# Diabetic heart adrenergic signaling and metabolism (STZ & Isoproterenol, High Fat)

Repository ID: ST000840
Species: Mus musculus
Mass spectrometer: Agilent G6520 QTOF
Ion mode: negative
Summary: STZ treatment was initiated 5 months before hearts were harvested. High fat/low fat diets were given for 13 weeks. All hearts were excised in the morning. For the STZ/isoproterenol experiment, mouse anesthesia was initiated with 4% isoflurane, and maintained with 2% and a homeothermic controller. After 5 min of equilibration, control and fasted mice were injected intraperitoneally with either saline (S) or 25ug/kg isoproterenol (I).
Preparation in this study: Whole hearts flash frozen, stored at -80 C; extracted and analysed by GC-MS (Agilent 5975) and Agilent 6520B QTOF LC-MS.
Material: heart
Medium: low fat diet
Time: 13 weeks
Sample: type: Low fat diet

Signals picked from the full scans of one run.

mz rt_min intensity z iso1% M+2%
188.017 7.33 1.4e3 - - -
814.533 7.33 1.4e3 1 46 -
878.566 7.33 1.3e3 1 64 -
796.525 7.33 1.2e3 - - -
289.054 7.33 9.3e2 - - -
645.293 7.34 1.3e3 - - -
835.510 7.34 1.1e3 - - -
751.526 7.34 9.1e2 - - -
757.537 7.36 1.7e3 1 34 -
270.204 7.36 1.3e3 - - -
699.477 7.36 1.1e3 - - -
359.109 7.36 9.7e2 - - -
697.470 7.38 4.0e3 - - -
210.004 7.38 3.7e3 - - -
813.517 7.38 1.1e3 - - -
208.064 7.39 1.0e3 - - -
892.588 7.39 8.4e2 - - -
723.482 7.43 2.1e3 - - -
120.036 7.43 1.2e3 - - -
643.278 7.44 2.6e3 - - -
139.982 7.48 2.5e3 - - -
764.520 7.48 8.7e2 - - -
872.536 7.48 8.0e2 - - -
834.507 7.49 2.9e3 - - -
356.213 7.49 2.2e3 - - -
724.488 7.49 1.4e3 - - -
823.563 7.49 9.2e2 - - -
286.096 7.49 9.2e2 - - -
309.216 7.49 8.9e2 - - -
727.509 7.49 8.4e2 - - -
880.556 7.49 7.8e2 - - -
644.282 7.51 9.4e2 - - -
762.499 7.53 3.2e3 - - -
854.545 7.53 1.1e3 - - -
672.461 7.53 8.8e2 - - -
822.557 7.54 1.8e3 - - -
828.542 7.54 1.4e3 - - -
268.188 7.54 8.9e2 - - -
248.967 7.54 7.8e2 - - -
824.551 7.56 2.8e3 1 51 -
277.210 7.56 1.4e3 - - -
677.235 7.58 2.8e3 1 30 43
861.526 7.58 1.6e3 - - -
227.196 7.58 1.1e3 - - -
770.502 7.59 2.9e3 - - -
802.538 7.59 1.3e3 1 53 -
196.074 7.59 1.1e3 - - -
937.990 7.59 9.0e2 - - -
783.548 7.59 8.0e2 - - -
852.556 7.61 1.8e3 - - -
769.532 7.61 1.8e3 - - -
782.550 7.61 1.5e3 1 51 -
814.528 7.61 1.2e3 - - -
277.213 7.63 1.4e3 - - -
657.262 7.63 1.2e3 - - -
847.595 7.63 1.1e3 - - -
806.553 7.63 8.9e2 - - -
771.502 7.64 1.5e3 - - -
693.435 7.64 1.1e3 - - -
146.024 7.64 9.7e2 - - -
407.149 7.66 1.4e3 - - -
641.260 7.66 1.2e3 1 39 -
465.146 7.66 1.1e3 - - -
239.968 7.66 8.4e2 - - -
780.532 7.66 8.4e2 - - -
185.112 7.66 8.1e2 - - -
284.262 7.68 1.2e3 - - -
830.492 7.68 1.1e3 1 73 -
172.954 7.69 2.1e3 - - -
176.041 7.69 1.5e3 - - -
849.579 7.69 1.0e3 - - -
806.538 7.71 1.1e3 - - -
130.057 7.73 2.0e3 - - -
601.221 7.73 9.1e2 - - -
763.502 7.74 1.5e3 - - -
377.079 7.74 8.2e2 - - -
880.562 7.74 7.8e2 - - -
777.536 7.76 1.0e3 - - -
248.968 7.76 9.6e2 - - -
157.084 7.78 1.6e3 - - -
800.529 7.78 1.6e3 - - -
596.282 7.79 3.4e3 - - -
479.167 7.79 1.1e3 - - -
854.564 7.79 1.1e3 - - -
620.586 7.79 9.8e2 1 51 -
892.584 7.81 1.3e3 - - -
872.530 7.81 9.2e2 - - -
309.218 7.81 8.4e2 - - -
597.517 7.83 1.6e3 - - -
359.111 7.83 1.0e3 1 32 -
744.518 7.83 8.5e2 - - -
329.238 7.84 1.3e3 - - -
814.536 7.84 1.1e3 - - -
830.502 7.84 1.1e3 - - -
391.280 7.84 9.1e2 - - -
483.108 7.86 1.5e3 1 27 -
596.515 7.87 3.3e3 - - -
642.547 7.87 8.9e2 1 47 -
847.593 7.89 9.5e2 - - -
825.558 7.91 1.2e3 - - -
